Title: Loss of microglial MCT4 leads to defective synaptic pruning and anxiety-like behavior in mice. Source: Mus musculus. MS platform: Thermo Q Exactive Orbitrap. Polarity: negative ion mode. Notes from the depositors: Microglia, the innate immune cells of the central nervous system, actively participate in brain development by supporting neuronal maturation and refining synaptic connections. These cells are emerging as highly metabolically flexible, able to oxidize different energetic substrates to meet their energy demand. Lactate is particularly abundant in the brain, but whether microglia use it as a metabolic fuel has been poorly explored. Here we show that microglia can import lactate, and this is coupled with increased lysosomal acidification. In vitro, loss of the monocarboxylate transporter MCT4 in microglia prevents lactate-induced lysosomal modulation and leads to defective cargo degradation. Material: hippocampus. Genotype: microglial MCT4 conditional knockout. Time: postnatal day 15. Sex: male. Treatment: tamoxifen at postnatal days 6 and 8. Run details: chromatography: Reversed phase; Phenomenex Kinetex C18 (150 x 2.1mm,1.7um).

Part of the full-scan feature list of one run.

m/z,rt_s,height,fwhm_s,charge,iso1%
216.842,235,8.9e3,15,-,-
236.902,235,6.6e3,3,-,-
171.005,235,6.8e4,17,-,-
134.889,235,5.1e4,4,-,-
197.894,235,3.7e4,12,-,-
136.897,235,3.0e4,2,-,-
240.081,235,2.3e4,15,-,-
199.850,235,2.3e4,17,-,-
125.899,235,2.0e4,4,-,-
323.028,235,1.7e4,13,-,-
239.860,235,9.4e3,14,-,-
216.864,235,8.6e3,10,-,-
315.784,235,8.6e3,4,-,-
270.932,235,7.9e3,15,-,-
261.025,235,7.7e3,15,-,-
259.818,235,7.1e3,15,-,-
294.813,235,5.8e3,4,-,-
248.973,235,4.8e3,5,-,-
403.008,235,4.7e3,3,-,-
374.796,236,1.8e4,9,-,-
318.836,236,1.4e4,7,-,-
216.928,236,1.4e4,13,-,-
232.939,236,1.3e4,14,-,-
200.942,236,9.2e3,9,-,-
338.066,236,7.4e3,12,-,-
278.879,236,4.4e3,3,-,-
176.935,236,7.3e4,12,-,-
176.942,236,1.3e4,13,-,-
244.861,236,7.6e3,12,-,-
237.098,236,5.4e3,6,-,-
322.839,236,6.3e3,8,-,-
143.914,236,5.7e3,3,-,-
298.818,237,9.0e3,8,-,-
136.897,237,2.2e4,5,-,-
162.018,237,6.4e3,11,-,-
236.861,238,1.1e4,10,-,-
294.848,238,7.4e3,9,-,-
162.099,238,5.7e3,6,-,-
119.923,238,5.1e3,9,-,-
354.061,239,7.7e3,2,-,-
256.902,239,5.6e3,5,-,-
200.850,239,5.5e3,5,-,-
194.891,239,4.3e3,5,-,-
292.946,239,5.8e3,15,-,-
144.976,240,1.8e4,2,-,-
177.039,240,7.0e3,16,-,-
273.966,240,8.7e4,18,-,-
156.959,240,1.3e4,16,-,-
339.002,240,4.9e3,5,-,-
306.076,241,6.9e3,13,-,-
97.974,241,5.3e3,3,-,-
82.028,242,8.2e4,14,-,-
144.976,242,1.6e4,3,-,-
136.963,242,9.4e3,6,-,-
306.939,242,4.5e3,6,-,-
186.899,242,3.8e3,4,-,-
158.949,242,7.2e3,24,-,-
271.971,242,5.9e3,10,-,-
99.007,242,5.6e3,13,-,-
185.081,242,5.4e3,15,-,-
228.064,242,5.1e3,15,-,-
158.896,242,3.8e3,3,-,-
223.124,242,3.6e3,5,-,-
356.881,243,7.1e3,10,-,-
188.887,243,4.5e3,27,-,-
394.866,243,4.2e3,4,-,-
97.974,243,4.8e3,2,-,-
208.108,243,3.6e3,10,-,-
115.029,243,3.2e3,3,-,-
244.939,244,2.7e4,19,-,-
194.895,244,1.2e4,10,-,-
154.994,244,4.1e3,8,-,-
274.966,244,1.0e4,17,-,-
94.983,244,6.1e3,6,-,-
294.885,244,6.0e3,10,-,-
355.881,244,5.2e3,4,-,-
194.917,244,5.0e3,11,-,-
354.061,244,3.5e3,7,-,-
354.880,245,6.4e3,10,-,-
145.061,245,5.7e3,10,-,-
83.049,245,4.3e3,4,-,-
124.006,245,3.6e3,3,-,-
344.795,245,3.4e3,3,-,-
235.871,245,6.3e3,31,-,-
350.883,245,5.5e3,8,-,-
145.086,245,4.4e3,8,-,-
111.044,245,4.0e3,4,-,-
147.019,245,3.6e3,7,-,-
134.071,246,5.8e3,23,-,-
138.018,246,4.8e3,15,-,-
78.965,246,4.6e3,8,-,-
332.802,246,4.3e3,10,-,-
319.918,246,3.6e3,5,-,-
147.066,246,6.5e3,27,-,-
292.890,246,5.7e3,9,-,-
85.006,246,5.1e3,9,-,-
197.909,246,5.1e3,11,-,-
80.024,246,4.8e3,17,-,-
353.882,246,4.6e3,10,-,-
301.907,246,4.0e3,8,-,-
130.058,246,3.2e3,3,-,-
338.795,247,1.0e5,11,-,-
337.796,247,9.2e4,10,-,-
334.797,247,8.2e4,10,1,15
339.796,247,6.1e4,11,-,-
97.039,247,5.5e4,12,-,-
398.761,247,1.1e4,8,-,-
396.761,247,6.3e3,8,-,-
146.071,247,5.6e3,25,-,-
153.021,247,3.6e3,5,-,-
201.076,247,3.1e3,4,-,-
175.043,247,2.0e4,25,1,22
400.762,247,1.4e4,9,1,33
234.975,247,4.1e3,11,-,-
394.764,248,7.0e3,6,-,-
125.059,248,3.1e3,3,-,-
145.051,248,1.5e4,19,-,-
397.762,248,9.5e3,7,-,-
399.762,248,7.8e3,8,-,-
171.066,248,7.2e3,12,-,-
233.978,248,4.0e3,6,-,-
299.911,248,3.8e3,5,-,-
199.133,248,3.5e3,18,-,-
139.039,248,3.5e3,5,-,-
210.930,249,7.1e3,7,-,-
290.893,249,6.3e3,13,-,-
370.867,249,4.2e3,4,-,-
107.037,249,3.5e3,9,-,-
165.077,249,3.1e3,3,-,-
194.896,249,1.3e4,9,-,-
100.967,249,5.2e3,5,-,-
235.953,249,4.7e3,4,-,-
237.915,249,4.4e3,6,-,-
126.904,249,4.4e3,3,-,-
174.933,249,3.6e3,4,-,-
177.948,249,3.4e3,3,-,-
107.035,250,2.1e4,19,-,-
194.897,250,1.2e4,7,-,-
189.077,250,5.0e3,17,-,-
318.848,250,4.9e3,27,-,-
142.040,250,4.0e3,4,-,-
213.185,250,3.6e3,5,-,-
153.066,250,3.3e3,5,-,-
78.965,250,3.2e3,3,-,-
273.883,250,3.0e4,33,-,-
132.055,250,2.8e4,31,-,-
121.050,250,1.1e4,17,-,-
131.035,250,9.0e3,13,-,-
351.860,250,5.2e3,30,-,-
151.039,250,4.7e3,34,-,-
192.077,250,4.3e3,5,-,-
171.076,250,3.8e3,12,-,-
163.061,251,1.2e4,16,-,-
207.998,251,5.2e3,15,-,-
154.927,251,4.7e3,10,-,-
316.847,251,3.1e3,3,-,-
181.875,251,6.6e3,13,-,-
138.997,251,4.4e3,21,-,-
338.066,251,3.0e3,3,-,-
220.913,252,1.1e4,8,-,-
128.979,252,1.1e4,11,-,-
144.055,252,7.6e3,21,-,-
278.931,252,7.3e3,10,-,-
270.888,252,7.0e3,21,-,-
236.921,252,6.8e3,11,-,-
369.021,252,6.8e3,13,-,-
314.928,252,5.7e3,23,-,-
262.927,252,5.6e3,13,-,-
276.942,252,4.7e3,20,-,-
258.986,252,4.7e3,5,-,-
294.903,252,4.6e3,4,-,-
222.014,252,4.3e3,7,-,-
183.875,252,4.1e3,19,-,-
130.094,252,3.5e3,13,-,-
162.959,252,5.1e4,11,-,-
166.993,252,5.0e4,8,-,-
164.956,252,3.9e4,10,-,-
254.961,252,3.8e4,20,-,-
178.972,252,3.4e4,13,-,-
204.970,252,3.3e4,8,-,-
156.920,252,2.9e4,13,-,-
218.949,252,2.8e4,7,-,-
188.938,252,2.3e4,9,-,-
214.939,252,1.9e4,13,-,-
228.931,252,1.7e4,7,-,-
178.902,252,1.5e4,10,-,-
209.003,252,1.5e4,7,-,-
168.027,252,1.4e4,17,-,-
246.981,252,1.3e4,7,-,-
200.944,252,1.2e4,13,-,-
118.950,252,1.2e4,15,-,-
196.928,252,1.2e4,13,-,-
142.995,252,1.2e4,15,-,-
136.961,252,1.2e4,18,-,-
146.965,252,1.1e4,9,-,-
206.897,252,9.1e3,8,-,-
244.970,252,8.9e3,6,-,-
168.972,252,8.4e3,12,-,-
270.942,252,8.3e3,6,-,-
184.915,252,6.4e3,12,-,-
274.906,252,6.1e3,17,-,-
246.960,252,6.1e3,8,-,-
230.955,252,5.4e3,15,-,-
200.910,252,5.2e3,24,-,-
256.926,252,5.1e3,5,-,-
260.975,252,5.1e3,9,-,-
244.874,252,5.0e3,11,-,-
300.912,252,4.8e3,20,-,-
224.915,252,4.6e3,6,-,-
180.951,252,4.3e3,10,-,-
157.920,252,3.8e3,11,-,-
152.977,253,4.0e4,9,-,-
190.954,253,3.2e4,7,-,-
184.949,253,2.6e4,11,-,-
232.965,253,2.3e4,6,-,-
198.965,253,2.2e4,12,-,-
182.988,253,1.7e4,17,-,-
194.988,253,1.7e4,6,-,-
223.019,253,1.3e4,6,-,-
164.963,253,1.2e4,12,-,-
196.022,253,9.0e3,13,-,-
102.955,253,8.6e3,9,-,-
116.024,253,7.4e3,23,-,-
150.961,253,7.0e3,12,-,-
158.943,253,6.4e3,12,-,-
164.977,253,5.5e3,12,-,-
262.976,253,5.2e3,5,-,-
268.924,253,5.2e3,4,-,-
272.958,253,5.0e3,4,-,-
264.916,253,4.6e3,4,-,-
234.932,253,4.1e3,6,-,-
80.010,253,4.0e3,3,-,-
286.973,253,3.9e3,3,-,-
145.889,253,3.8e3,14,-,-
310.934,253,3.8e3,5,-,-
322.948,253,3.5e3,7,-,-
248.996,253,3.4e3,4,-,-
181.008,253,3.0e4,8,-,-
178.978,253,1.3e4,13,-,-
138.909,253,1.1e4,12,-,-
136.968,253,7.8e3,19,-,-
166.956,253,6.9e3,11,-,-
180.972,253,6.1e3,10,-,-
256.957,253,4.8e3,8,-,-
286.937,253,3.7e3,3,-,-
137.023,253,2.9e3,3,-,-
200.954,254,1.0e4,9,-,-
128.958,254,7.4e3,18,-,-
242.941,254,4.8e3,12,-,-
116.971,254,8.3e3,11,-,-
261.853,254,4.2e3,23,-,-
322.873,254,3.8e3,6,-,-
262.852,255,1.0e4,21,-,-
206.949,255,3.9e3,4,-,-
74.023,255,7.1e4,30,-,-
256.854,255,7.4e3,21,-,-
182.874,255,5.9e3,21,-,-
92.024,256,1.0e5,22,-,-
116.932,256,8.2e3,4,-,-
177.982,256,7.0e3,22,-,-
186.938,256,6.3e3,8,-,-
198.931,256,5.0e3,17,-,-
258.852,256,4.2e3,27,-,-
100.008,256,4.0e3,7,-,-
180.874,256,4.0e3,13,-,-
180.925,256,3.7e3,6,-,-
139.039,256,3.1e3,3,-,-
178.876,256,5.6e3,20,-,-
187.888,256,4.2e3,21,-,-
93.044,256,3.4e3,9,-,-
184.889,256,3.3e3,20,-,-
82.028,257,9.8e4,30,-,-
184.874,257,9.7e3,21,-,-
144.110,257,3.9e3,14,-,-
111.044,257,3.7e3,7,-,-
100.963,257,3.6e3,8,-,-
100.967,257,3.6e3,4,-,-
135.030,257,1.1e4,7,-,-
264.854,257,5.5e3,17,-,-
236.860,257,3.9e3,10,-,-
129.065,257,3.8e3,6,-,-
228.063,257,3.7e3,7,-,-
137.023,258,4.1e3,3,-,-
165.040,258,3.7e3,44,-,-
144.922,258,1.1e4,25,-,-
260.852,258,8.5e3,20,-,-
162.888,258,7.7e3,5,-,-
96.971,258,3.8e3,5,-,-
95.023,259,5.5e4,45,-,-
115.002,259,5.2e3,2,-,-
177.040,259,4.3e3,9,-,-
116.958,259,4.0e3,7,-,-
149.034,259,3.9e3,10,-,-
259.853,259,7.4e3,22,-,-
190.887,259,7.3e3,34,-,-
99.990,259,6.0e3,6,-,-
80.000,259,3.8e3,6,-,-
233.924,259,3.5e3,17,-,-
83.049,259,3.3e3,12,-,-
140.977,259,3.2e3,7,-,-
154.011,260,4.2e3,14,-,-
186.876,260,4.2e3,7,-,-
243.872,260,3.6e3,4,-,-
86.023,260,9.5e4,27,-,-
250.867,260,4.8e3,22,-,-
255.960,260,3.9e3,5,-,-
116.078,260,3.7e3,13,-,-
153.021,260,3.6e3,10,-,-
74.023,261,9.1e4,6,-,-
114.029,261,5.2e3,12,-,-
142.061,261,4.1e3,8,-,-
159.938,261,3.7e3,11,-,-
256.957,261,3.5e3,12,-,-
108.027,261,3.4e3,7,-,-
133.922,261,2.8e3,6,-,-
161.889,262,8.3e3,3,-,-
96.971,262,3.6e3,5,-,-
123.901,262,3.4e3,4,-,-
315.848,262,3.4e3,6,-,-
123.030,262,2.8e3,7,-,-
162.018,262,3.4e3,4,-,-
234.932,263,3.0e3,7,-,-
125.023,264,2.9e3,5,-,-
116.932,264,6.9e3,20,-,-
177.077,264,3.9e3,8,-,-
100.022,264,3.9e3,5,-,-
139.014,264,3.6e3,9,-,-
161.889,265,8.5e3,3,-,-
99.055,265,4.2e3,17,-,-
266.862,265,3.8e3,13,-,-
142.989,265,3.6e3,12,-,-
242.859,265,3.4e3,5,-,-
172.949,265,3.0e3,18,-,-
128.070,265,2.8e3,7,-,-
212.988,266,3.7e3,17,-,-
112.954,266,3.4e3,8,-,-
194.946,266,3.1e3,6,-,-
139.039,266,3.0e3,6,-,-
116.924,266,7.9e3,5,-,-
272.860,266,6.1e3,10,-,-
270.860,266,4.0e3,24,-,-
153.021,266,3.2e3,3,-,-
135.030,267,1.1e4,8,-,-
134.895,267,5.5e3,6,-,-
129.018,267,4.1e3,23,-,-
177.040,267,2.9e3,4,-,-
145.889,267,2.7e3,3,-,-
161.888,267,7.6e3,6,-,-
162.889,267,5.2e3,4,-,-
137.023,267,3.6e3,7,-,-
76.968,268,9.5e4,36,-,-
254.864,268,4.5e3,38,-,-
144.029,268,3.3e3,8,-,-
353.856,268,3.3e3,13,-,-
184.072,268,3.3e3,13,-,-
76.010,268,3.0e3,7,-,-
242.941,268,2.9e3,4,-,-
97.028,268,3.5e3,12,-,-
244.971,268,3.1e3,3,-,-
162.018,268,3.1e3,5,-,-
174.933,269,3.7e3,3,-,-
91.029,269,1.0e5,7,-,-
75.007,269,9.3e4,23,-,-
311.013,269,3.6e3,11,-,-
315.848,269,3.5e3,5,-,-
130.956,269,3.4e3,10,-,-
125.023,270,3.1e3,4,-,-
334.797,270,6.2e3,24,-,-
161.889,270,6.2e3,5,-,-
114.038,270,2.8e3,7,-,-
86.023,271,9.5e4,11,-,-
80.024,271,3.7e3,14,-,-
100.965,271,3.7e3,4,-,-
161.912,271,3.0e3,4,-,-
253.866,271,4.6e3,34,-,-
116.958,271,3.5e3,7,-,-
233.154,271,2.7e3,9,-,-
228.064,272,3.1e3,14,-,-
339.796,273,5.1e3,22,-,-
91.029,274,8.7e4,12,-,-
182.056,274,3.9e3,28,-,-
118.031,274,3.6e3,8,-,-
264.854,274,3.1e3,10,-,-
254.906,274,3.0e3,12,-,-
146.071,274,3.0e3,6,-,-
108.027,274,2.7e3,5,-,-
115.002,274,5.0e3,4,-,-
161.889,274,4.5e3,4,-,-
210.958,274,3.1e3,5,-,-
96.959,275,7.1e4,3,-,-
177.040,275,3.4e3,5,-,-
95.983,275,3.3e3,4,-,-
130.094,275,3.7e3,11,-,-
194.897,276,5.0e3,8,-,-
286.912,277,4.7e3,28,-,-
149.034,277,2.9e3,5,-,-
95.979,277,9.5e4,3,-,-
241.217,277,2.8e3,12,-,-
175.953,277,2.8e3,6,-,-
336.795,278,3.6e3,3,-,-
